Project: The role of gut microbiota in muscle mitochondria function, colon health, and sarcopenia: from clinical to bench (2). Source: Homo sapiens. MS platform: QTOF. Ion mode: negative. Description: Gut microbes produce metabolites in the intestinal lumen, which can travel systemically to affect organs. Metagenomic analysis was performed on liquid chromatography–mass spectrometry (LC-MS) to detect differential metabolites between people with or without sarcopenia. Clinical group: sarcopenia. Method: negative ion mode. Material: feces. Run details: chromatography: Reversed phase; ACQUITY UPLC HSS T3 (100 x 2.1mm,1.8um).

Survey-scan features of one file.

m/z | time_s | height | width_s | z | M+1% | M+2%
291.988 | 41 | 1.3e3 | 2 | - | - | -
145.098 | 42 | 8.0e3 | 4 | 1 | 5 | -
143.991 | 42 | 2.5e3 | 3 | - | - | -
980.013 | 42 | 2.0e3 | 4 | 1 | 18 | -
61.989 | 42 | 2.0e3 | 3 | - | - | -
141.017 | 42 | 5.3e4 | 3 | 1 | 3 | -
227.101 | 42 | 3.0e3 | 3 | 1 | 10 | -
320.996 | 42 | 2.1e3 | 2 | - | - | -
478.981 | 42 | 1.3e3 | 3 | 1 | 34 | 27
516.949 | 42 | 1.3e3 | 2 | - | - | -
156.991 | 43 | 2.4e4 | 3 | 1 | 4 | -
336.970 | 43 | 3.2e3 | 3 | - | - | -
434.947 | 43 | 2.9e3 | 3 | - | - | -
243.075 | 43 | 2.4e3 | 3 | - | - | -
418.973 | 43 | 2.2e3 | 2 | - | - | -
352.944 | 43 | 2.1e3 | 3 | - | - | -
238.993 | 43 | 2.1e3 | 3 | - | - | -
159.966 | 43 | 1.6e3 | 3 | - | - | -
450.921 | 43 | 1.6e3 | 3 | - | - | -
223.020 | 43 | 1.5e3 | 3 | - | - | -
396.979 | 43 | 1.5e3 | 4 | 1 | 18 | -
96.960 | 43 | 3.6e4 | 2 | - | - | -
79.958 | 43 | 2.0e3 | 3 | - | - | -
314.895 | 43 | 1.4e3 | 2 | - | - | -
201.025 | 44 | 1.4e4 | 4 | 1 | 18 | 11
299.003 | 44 | 1.8e3 | 4 | - | - | -
116.973 | 44 | 1.7e3 | 6 | - | - | -
132.031 | 45 | 9.8e3 | 2 | - | - | -
88.041 | 45 | 7.3e3 | 4 | - | - | -
78.960 | 45 | 5.8e3 | 2 | - | - | -
193.035 | 45 | 3.5e3 | 2 | - | - | -
104.036 | 45 | 3.3e3 | 3 | - | - | -
359.119 | 45 | 1.9e3 | 4 | 1 | 18 | -
176.981 | 45 | 1.5e3 | 2 | - | - | -
146.046 | 45 | 4.5e4 | 3 | 1 | 4 | -
102.056 | 45 | 8.5e3 | 3 | - | - | -
215.033 | 45 | 7.8e3 | 2 | - | - | -
174.088 | 45 | 4.0e3 | 5 | - | - | -
128.036 | 45 | 3.7e3 | 3 | - | - | -
145.062 | 45 | 2.4e3 | 3 | - | - | -
217.030 | 45 | 2.3e3 | 2 | - | - | -
185.022 | 45 | 1.8e3 | 2 | - | - | -
377.084 | 45 | 1.8e3 | 2 | - | - | -
110.985 | 45 | 1.5e3 | 3 | - | - | -
325.161 | 45 | 1.4e3 | 2 | - | - | -
300.126 | 45 | 1.3e3 | 2 | - | - | -
191.056 | 46 | 4.7e4 | 2 | 1 | 5 | 1
120.064 | 46 | 7.9e3 | 3 | - | - | -
184.002 | 46 | 5.1e3 | 4 | - | - | -
131.082 | 46 | 4.4e3 | 5 | - | - | -
139.007 | 46 | 3.1e3 | 2 | - | - | -
168.028 | 46 | 2.8e3 | 4 | - | - | -
118.051 | 46 | 2.6e3 | 5 | - | - | -
132.947 | 46 | 1.3e3 | 4 | - | - | -
228.037 | 46 | 1.3e3 | 3 | - | - | -
217.003 | 46 | 3.2e3 | 7 | - | - | -
266.004 | 46 | 1.5e3 | 3 | - | - | -
281.978 | 47 | 2.0e3 | 3 | - | - | -
141.017 | 47 | 2.8e4 | 2 | 1 | 3 | -
156.991 | 47 | 2.8e4 | 2 | 1 | 3 | 6
59.015 | 47 | 2.0e4 | 4 | 1 | 2 | -
434.947 | 47 | 2.3e3 | 2 | - | - | -
352.945 | 47 | 2.0e3 | 2 | - | - | -
336.970 | 47 | 1.9e3 | 2 | - | - | -
450.921 | 47 | 1.8e3 | 2 | - | - | -
254.967 | 47 | 1.3e3 | 2 | - | - | -
238.993 | 47 | 1.3e3 | 2 | - | - | -
532.924 | 47 | 1.3e3 | 2 | - | - | -
183.126 | 48 | 1.9e3 | 2 | - | - | -
132.067 | 48 | 1.5e3 | 4 | - | - | -
89.025 | 49 | 9.3e3 | 6 | - | - | -
101.025 | 49 | 9.0e3 | 4 | - | - | -
113.025 | 49 | 6.9e3 | 5 | - | - | -
114.056 | 49 | 6.3e3 | 3 | 1 | 8 | -
143.035 | 49 | 5.1e3 | 4 | - | - | -
71.015 | 49 | 4.1e3 | 5 | - | - | -
131.035 | 49 | 2.5e3 | 5 | - | - | -
119.035 | 49 | 2.4e3 | 7 | - | - | -
83.014 | 49 | 1.3e3 | 5 | - | - | -
227.113 | 49 | 1.3e3 | 2 | - | - | -
155.035 | 49 | 1.2e3 | 5 | - | - | -
202.072 | 49 | 1.4e4 | 2 | - | - | -
139.051 | 49 | 7.6e3 | 2 | - | - | -
290.088 | 49 | 4.5e3 | 6 | - | - | -
87.009 | 49 | 4.2e3 | 5 | - | - | -
85.030 | 49 | 3.2e3 | 5 | - | - | -
341.108 | 49 | 2.9e3 | 6 | 1 | 14 | -
281.088 | 49 | 2.8e3 | 4 | 1 | 14 | -
159.078 | 49 | 2.2e3 | 5 | - | - | -
95.062 | 49 | 1.9e3 | 2 | - | - | -
149.046 | 49 | 1.9e3 | 5 | - | - | -
244.093 | 49 | 1.5e3 | 2 | - | - | -
173.094 | 49 | 1.4e3 | 3 | - | - | -
318.129 | 49 | 1.2e3 | 3 | - | - | -
146.046 | 50 | 2.6e4 | 2 | - | - | -
251.077 | 50 | 1.7e4 | 4 | 1 | 8 | -
128.036 | 50 | 6.7e3 | 4 | - | - | -
161.045 | 50 | 6.3e3 | 5 | 1 | 7 | -
172.062 | 50 | 4.4e3 | 2 | - | - | -
365.069 | 50 | 3.8e3 | 4 | 1 | 11 | -
132.031 | 50 | 3.2e3 | 2 | - | - | -
260.078 | 50 | 2.2e3 | 3 | - | - | -
172.008 | 50 | 2.1e3 | 4 | - | - | -
122.025 | 50 | 2.0e3 | 2 | - | - | -
200.058 | 50 | 1.8e3 | 7 | - | - | -
73.030 | 50 | 1.6e3 | 4 | - | - | -
454.156 | 50 | 1.6e3 | 2 | - | - | -
117.020 | 50 | 1.5e3 | 4 | - | - | -
158.046 | 50 | 1.5e3 | 4 | - | - | -
193.071 | 50 | 1.4e3 | 4 | - | - | -
217.119 | 50 | 1.3e3 | 2 | - | - | -
191.056 | 50 | 6.9e4 | 3 | 1 | 5 | -
179.056 | 50 | 1.2e4 | 4 | 1 | 7 | -
116.072 | 50 | 1.0e4 | 3 | 1 | 5 | -
221.067 | 50 | 7.7e3 | 4 | 1 | 8 | -
443.140 | 50 | 6.3e3 | 2 | 1 | 17 | 14
174.041 | 50 | 3.7e3 | 3 | - | - | -
383.119 | 50 | 2.1e3 | 4 | - | - | -
473.150 | 50 | 2.0e3 | 2 | - | - | -
249.061 | 50 | 2.0e3 | 3 | - | - | -
105.019 | 50 | 1.8e3 | 4 | - | - | -
193.034 | 50 | 1.8e3 | 3 | - | - | -
399.114 | 50 | 1.7e3 | 2 | - | - | -
317.064 | 50 | 1.4e3 | 3 | - | - | -
515.161 | 50 | 1.4e3 | 3 | - | - | -
133.015 | 51 | 1.3e4 | 3 | 1 | 5 | -
287.054 | 51 | 7.7e3 | 3 | 1 | 8 | 28
233.066 | 51 | 5.4e3 | 5 | 1 | 11 | -
323.098 | 51 | 5.4e3 | 4 | 1 | 14 | -
115.004 | 51 | 5.1e3 | 3 | - | - | -
177.040 | 51 | 4.4e3 | 3 | - | - | -
359.075 | 51 | 3.8e3 | 3 | 1 | 16 | 37
263.077 | 51 | 2.9e3 | 4 | 1 | 17 | -
289.140 | 51 | 2.5e3 | 2 | - | - | -
235.082 | 51 | 2.1e3 | 3 | - | - | -
207.051 | 51 | 1.5e3 | 3 | - | - | -
175.062 | 51 | 1.5e3 | 4 | - | - | -
343.151 | 51 | 1.5e3 | 3 | - | - | -
293.087 | 51 | 1.4e3 | 4 | - | - | -
103.040 | 51 | 1.4e3 | 3 | - | - | -
184.073 | 51 | 7.3e3 | 2 | 1 | 8 | -
147.030 | 51 | 6.4e3 | 3 | - | - | -
140.083 | 51 | 5.0e3 | 2 | - | - | -
173.055 | 51 | 4.1e3 | 3 | - | - | -
313.140 | 51 | 3.5e3 | 3 | 1 | 19 | -
305.087 | 51 | 3.1e3 | 3 | 1 | 19 | -
287.076 | 51 | 3.1e3 | 4 | 1 | 17 | -
139.007 | 51 | 2.7e3 | 3 | - | - | -
128.072 | 51 | 2.6e3 | 3 | - | - | -
217.072 | 51 | 2.5e3 | 3 | - | - | -
289.093 | 51 | 2.5e3 | 4 | - | - | -
245.067 | 51 | 2.2e3 | 3 | - | - | -
205.071 | 51 | 2.1e3 | 3 | - | - | -
275.078 | 51 | 1.8e3 | 3 | - | - | -
219.051 | 51 | 1.7e3 | 3 | - | - | -
129.019 | 51 | 1.7e3 | 3 | - | - | -
361.114 | 51 | 1.7e3 | 3 | - | - | -
331.103 | 51 | 1.6e3 | 3 | 1 | 27 | -
277.093 | 51 | 1.5e3 | 3 | - | - | -
359.098 | 51 | 1.4e3 | 2 | - | - | -
203.057 | 51 | 1.4e3 | 2 | - | - | -
259.082 | 51 | 1.3e3 | 4 | - | - | -
189.040 | 51 | 1.3e3 | 2 | - | - | -
231.051 | 51 | 1.3e3 | 3 | - | - | -
188.056 | 52 | 2.1e4 | 2 | 1 | 6 | -
215.056 | 52 | 9.8e3 | 3 | - | - | -
185.046 | 52 | 8.6e3 | 7 | - | - | -
257.067 | 52 | 3.5e3 | 4 | 1 | 17 | -
314.073 | 52 | 2.5e3 | 8 | 1 | 26 | -
144.066 | 52 | 2.5e3 | 2 | - | - | -
386.093 | 52 | 1.9e3 | 4 | 1 | 25 | -
125.025 | 52 | 1.6e3 | 6 | - | - | -
301.093 | 52 | 1.6e3 | 3 | - | - | -
243.061 | 52 | 1.5e3 | 4 | - | - | -
229.072 | 52 | 1.5e3 | 5 | - | - | -
292.103 | 52 | 1.4e3 | 3 | - | - | -
159.030 | 52 | 1.2e3 | 4 | - | - | -
271.082 | 52 | 7.3e3 | 3 | - | - | -
197.068 | 52 | 4.3e3 | 4 | - | - | -
272.082 | 52 | 1.4e3 | 5 | - | - | -
199.061 | 53 | 2.3e3 | 3 | - | - | -
135.031 | 53 | 1.8e3 | 5 | - | - | -
201.026 | 53 | 2.8e3 | 2 | 1 | 22 | 15
111.020 | 53 | 2.4e3 | 5 | - | - | -
180.067 | 53 | 1.4e3 | 8 | - | - | -
151.026 | 54 | 5.5e3 | 7 | 1 | 6 | -
217.003 | 54 | 4.6e3 | 3 | - | - | -
146.966 | 55 | 1.3e3 | 6 | - | - | -
122.025 | 56 | 1.8e3 | 5 | - | - | -
78.959 | 56 | 5.6e3 | 17 | - | - | -
78.035 | 56 | 1.5e3 | 4 | - | - | -
130.088 | 59 | 3.1e3 | 4 | - | - | -
189.957 | 59 | 1.5e3 | 13 | - | - | -
139.051 | 60 | 2.2e3 | 3 | - | - | -
214.018 | 61 | 1.4e3 | 5 | - | - | -
159.066 | 61 | 1.9e4 | 3 | 1 | 6 | -
249.978 | 61 | 1.5e3 | 12 | - | - | -
93.046 | 65 | 2.3e3 | 2 | - | - | -
137.036 | 65 | 1.7e3 | 2 | - | - | -
141.868 | 65 | 1.3e3 | 3 | - | - | -
